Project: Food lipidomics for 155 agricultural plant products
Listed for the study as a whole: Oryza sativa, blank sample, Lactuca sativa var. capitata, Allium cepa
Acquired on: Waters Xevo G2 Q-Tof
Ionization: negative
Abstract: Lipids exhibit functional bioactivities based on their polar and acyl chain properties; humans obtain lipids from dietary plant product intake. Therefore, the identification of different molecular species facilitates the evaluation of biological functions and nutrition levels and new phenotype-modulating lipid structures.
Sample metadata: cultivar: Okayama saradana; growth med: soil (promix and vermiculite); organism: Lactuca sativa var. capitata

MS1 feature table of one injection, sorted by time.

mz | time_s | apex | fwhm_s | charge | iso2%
670.452 | 456 | 2.4e2 | 4 | - | -
870.618 | 456 | 5.7e2 | 3 | - | -
180.839 | 456 | 4.9e2 | 3 | - | -
1445.946 | 457 | 5.0e2 | 2 | 1 | -
197.803 | 457 | 4.0e2 | 2 | - | -
699.494 | 457 | 3.9e2 | 4 | - | -
195.811 | 457 | 3.6e2 | 2 | - | -
187.944 | 457 | 1.9e2 | 3 | - | -
1447.975 | 457 | 4.6e2 | 2 | - | -
697.478 | 457 | 4.4e2 | 10 | - | -
819.514 | 457 | 1.4e2 | 2 | - | -
956.770 | 457 | 3.5e2 | 3 | - | -
722.477 | 457 | 2.6e2 | 2 | - | -
127.052 | 457 | 2.1e2 | 4 | - | -
1451.979 | 458 | 1.7e2 | 3 | - | -
938.521 | 458 | 3.5e2 | 2 | - | -
1449.985 | 458 | 2.8e2 | 2 | - | -
109.042 | 459 | 6.0e2 | 4 | - | -
951.507 | 459 | 3.6e2 | 1 | - | -
840.574 | 459 | 1.9e2 | 2 | - | -
100.933 | 459 | 6.4e2 | 12 | - | -
187.943 | 459 | 1.7e2 | 1 | - | -
1423.976 | 459 | 1.5e2 | 2 | - | -
106.042 | 459 | 2.6e2 | 2 | - | -
670.450 | 459 | 2.3e2 | 3 | - | -
698.490 | 460 | 4.7e2 | 2 | - | -
804.565 | 460 | 2.0e2 | 1 | - | -
144.880 | 460 | 3.5e2 | 2 | - | -
938.538 | 460 | 2.3e2 | 3 | - | -
136.052 | 460 | 1.5e2 | 3 | - | -
937.546 | 460 | 4.8e2 | 1 | - | -
669.443 | 460 | 2.3e2 | 1 | - | -
187.939 | 461 | 1.8e2 | 1 | - | -
955.775 | 461 | 4.4e2 | 2 | - | -
195.812 | 461 | 3.7e2 | 3 | - | -
324.715 | 461 | 1.5e2 | 1 | - | -
106.040 | 461 | 3.1e2 | 2 | - | -
746.614 | 461 | 2.8e2 | 3 | - | -
142.881 | 461 | 2.7e2 | 1 | - | -
756.439 | 461 | 1.8e2 | 2 | - | -
870.622 | 461 | 1.6e2 | 3 | - | -
144.882 | 462 | 4.6e2 | 1 | - | -
197.813 | 462 | 2.6e2 | 1 | - | -
134.035 | 462 | 1.4e2 | 2 | - | -
197.808 | 462 | 4.4e2 | 4 | - | -
769.416 | 462 | 3.2e2 | 1 | - | -
1443.947 | 462 | 3.0e2 | 1 | - | -
670.463 | 462 | 2.1e2 | 5 | - | -
669.620 | 462 | 1.6e2 | 2 | - | -
746.600 | 462 | 2.7e2 | 4 | - | -
199.807 | 463 | 3.2e2 | 3 | - | -
221.843 | 463 | 2.3e2 | 2 | - | -
938.529 | 463 | 2.0e2 | 2 | - | -
937.538 | 463 | 4.0e2 | 2 | - | -
142.886 | 463 | 1.8e2 | 2 | - | -
939.531 | 463 | 2.2e2 | 3 | - | -
969.773 | 463 | 4.9e2 | 2 | 1 | -
112.998 | 464 | 1.5e2 | 2 | - | -
157.932 | 464 | 1.7e2 | 1 | - | -
150.067 | 464 | 1.5e2 | 1 | - | -
870.622 | 464 | 3.7e2 | 2 | 1 | -
127.053 | 464 | 2.5e2 | 1 | - | -
957.800 | 464 | 2.2e2 | 2 | - | -
669.451 | 465 | 5.4e2 | 4 | - | -
661.643 | 466 | 1.5e2 | 3 | - | -
970.771 | 466 | 2.2e2 | 2 | - | -
219.845 | 466 | 2.1e2 | 3 | - | -
137.011 | 466 | 1.7e2 | 3 | - | -
199.807 | 466 | 2.3e2 | 1 | - | -
562.558 | 467 | 5.0e2 | 5 | - | -
195.808 | 467 | 3.5e2 | 3 | - | -
144.882 | 467 | 3.4e2 | 2 | - | -
134.037 | 467 | 1.6e2 | 1 | - | -
142.880 | 467 | 4.1e2 | 1 | - | -
197.808 | 467 | 4.6e2 | 4 | - | -
694.446 | 467 | 3.4e2 | 3 | - | -
937.528 | 467 | 3.4e2 | 2 | - | -
158.974 | 468 | 5.2e2 | 1 | - | -
870.640 | 468 | 2.2e2 | 2 | - | -
150.065 | 468 | 1.6e2 | 2 | - | -
180.841 | 468 | 6.2e2 | 4 | - | -
958.770 | 468 | 3.0e2 | 2 | - | -
120.058 | 468 | 2.8e2 | 2 | - | -
231.934 | 468 | 2.3e2 | 2 | - | -
135.057 | 468 | 1.6e2 | 1 | - | -
146.880 | 468 | 1.6e2 | 3 | - | -
691.449 | 468 | 1.6e2 | 2 | - | -
535.551 | 469 | 6.3e2 | 5 | - | -
106.042 | 469 | 4.2e2 | 2 | - | -
751.619 | 469 | 4.1e2 | 3 | - | -
123.060 | 469 | 4.0e2 | 2 | - | -
975.796 | 469 | 2.4e2 | 3 | - | -
698.484 | 469 | 2.3e2 | 2 | - | -
954.517 | 469 | 1.6e2 | 2 | - | -
562.554 | 469 | 5.5e2 | 3 | - | -
158.979 | 469 | 5.4e2 | 2 | - | -
975.829 | 469 | 2.6e2 | 3 | - | -
320.718 | 469 | 2.2e2 | 2 | - | -
673.481 | 469 | 2.2e2 | 5 | - | -
957.785 | 470 | 6.9e2 | 3 | - | -
669.451 | 470 | 4.2e2 | 6 | - | -
187.947 | 470 | 2.8e2 | 4 | - | -
938.542 | 470 | 2.8e2 | 6 | - | -
751.631 | 470 | 2.7e2 | 4 | - | -
142.884 | 470 | 1.9e2 | 5 | - | -
970.767 | 471 | 5.9e2 | 4 | - | -
694.455 | 471 | 3.8e2 | 5 | - | -
983.792 | 471 | 1.9e2 | 5 | - | -
960.756 | 471 | 3.7e2 | 3 | - | -
219.848 | 471 | 1.8e2 | 4 | - | -
959.765 | 472 | 4.9e2 | 2 | - | -
951.530 | 472 | 1.7e2 | 5 | - | -
1449.969 | 473 | 3.0e2 | 2 | - | -
970.780 | 473 | 4.8e2 | 3 | - | -
937.541 | 473 | 4.4e2 | 4 | - | -
657.615 | 473 | 3.7e2 | 3 | - | -
106.041 | 473 | 3.2e2 | 2 | - | -
162.839 | 473 | 2.3e2 | 4 | - | -
197.809 | 473 | 4.0e2 | 3 | - | -
146.880 | 473 | 2.5e2 | 2 | - | -
974.773 | 474 | 2.1e2 | 2 | - | -
750.627 | 474 | 6.0e2 | 2 | - | -
100.937 | 474 | 4.5e2 | 3 | - | -
696.464 | 474 | 4.3e2 | 6 | - | -
110.042 | 474 | 2.3e2 | 1 | - | -
106.044 | 475 | 2.6e2 | 2 | - | -
142.882 | 475 | 2.3e2 | 2 | - | -
696.475 | 475 | 5.5e2 | 3 | - | -
322.716 | 475 | 3.6e2 | 4 | - | -
870.621 | 475 | 2.2e2 | 2 | - | -
984.804 | 475 | 2.1e2 | 4 | - | -
940.539 | 475 | 2.8e2 | 2 | - | -
231.932 | 475 | 2.0e2 | 2 | - | -
1118.869 | 476 | 2.2e2 | 2 | - | -
124.055 | 476 | 1.7e2 | 1 | - | -
1117.893 | 476 | 2.6e2 | 2 | - | -
320.715 | 476 | 5.2e2 | 2 | - | -
669.450 | 476 | 4.0e2 | 2 | - | -
983.793 | 476 | 4.4e2 | 5 | - | -
1117.876 | 476 | 3.4e2 | 2 | - | -
245.943 | 476 | 1.8e2 | 2 | - | -
989.777 | 476 | 1.7e2 | 2 | - | -
871.629 | 476 | 1.6e2 | 2 | - | -
143.958 | 476 | 1.6e2 | 2 | - | -
672.463 | 477 | 3.8e2 | 1 | - | -
670.457 | 477 | 2.3e2 | 2 | - | -
964.786 | 477 | 1.7e2 | 1 | - | -
961.756 | 478 | 5.7e2 | 4 | - | -
144.880 | 478 | 3.1e2 | 5 | - | -
485.279 | 478 | 1.8e2 | 3 | - | -
137.013 | 478 | 1.5e2 | 2 | - | -
123.057 | 478 | 4.0e2 | 1 | - | -
973.792 | 478 | 4.7e2 | 4 | 1 | -
195.810 | 478 | 3.5e2 | 5 | - | -
748.608 | 478 | 4.1e2 | 2 | - | -
199.805 | 478 | 3.5e2 | 2 | - | -
142.881 | 479 | 2.8e2 | 3 | - | -
197.811 | 479 | 3.8e2 | 4 | - | -
756.447 | 480 | 5.1e2 | 1 | - | -
988.763 | 480 | 3.8e2 | 1 | - | -
1023.743 | 480 | 2.1e2 | 2 | - | -
973.776 | 480 | 3.7e2 | 3 | - | -
694.446 | 480 | 3.9e2 | 4 | - | -
670.457 | 480 | 3.7e2 | 2 | - | -
939.542 | 480 | 2.4e2 | 2 | - | -
106.039 | 480 | 1.7e2 | 1 | - | -
711.642 | 481 | 4.1e2 | 1 | - | -
124.044 | 481 | 1.7e2 | 2 | - | -
961.738 | 481 | 4.2e2 | 1 | 1 | -
842.583 | 481 | 2.8e2 | 2 | - | -
673.473 | 481 | 2.6e2 | 5 | - | -
322.965 | 481 | 1.7e2 | 1 | - | -
792.420 | 481 | 2.3e2 | 1 | - | -
139.007 | 481 | 1.5e2 | 2 | - | -
107.025 | 481 | 3.2e2 | 1 | - | -
748.616 | 481 | 2.4e2 | 3 | - | -
187.941 | 481 | 1.6e2 | 2 | - | -
937.539 | 482 | 4.5e2 | 3 | - | -
322.713 | 482 | 3.7e2 | 3 | - | -
973.801 | 482 | 3.6e2 | 1 | - | -
136.053 | 482 | 2.0e2 | 2 | - | -
130.040 | 482 | 1.5e2 | 3 | - | -
124.053 | 482 | 2.4e2 | 2 | - | -
219.845 | 482 | 2.0e2 | 1 | - | -
1448.946 | 483 | 6.0e2 | 2 | - | -
734.461 | 483 | 2.1e2 | 3 | - | -
139.009 | 484 | 1.5e2 | 3 | - | -
106.039 | 484 | 3.5e2 | 1 | - | -
952.520 | 484 | 2.2e2 | 3 | - | -
696.465 | 485 | 4.6e2 | 4 | - | -
983.788 | 485 | 3.5e2 | 1 | 1 | -
791.420 | 485 | 3.4e2 | 2 | - | -
322.713 | 485 | 2.8e2 | 2 | - | -
101.938 | 485 | 1.7e2 | 2 | - | -
672.471 | 485 | 5.8e2 | 7 | - | -
974.762 | 485 | 1.9e2 | 1 | - | -
938.528 | 486 | 3.1e2 | 2 | - | -
758.465 | 486 | 1.8e2 | 2 | - | -
694.452 | 486 | 2.5e2 | 3 | - | -
138.019 | 486 | 2.4e2 | 1 | - | -
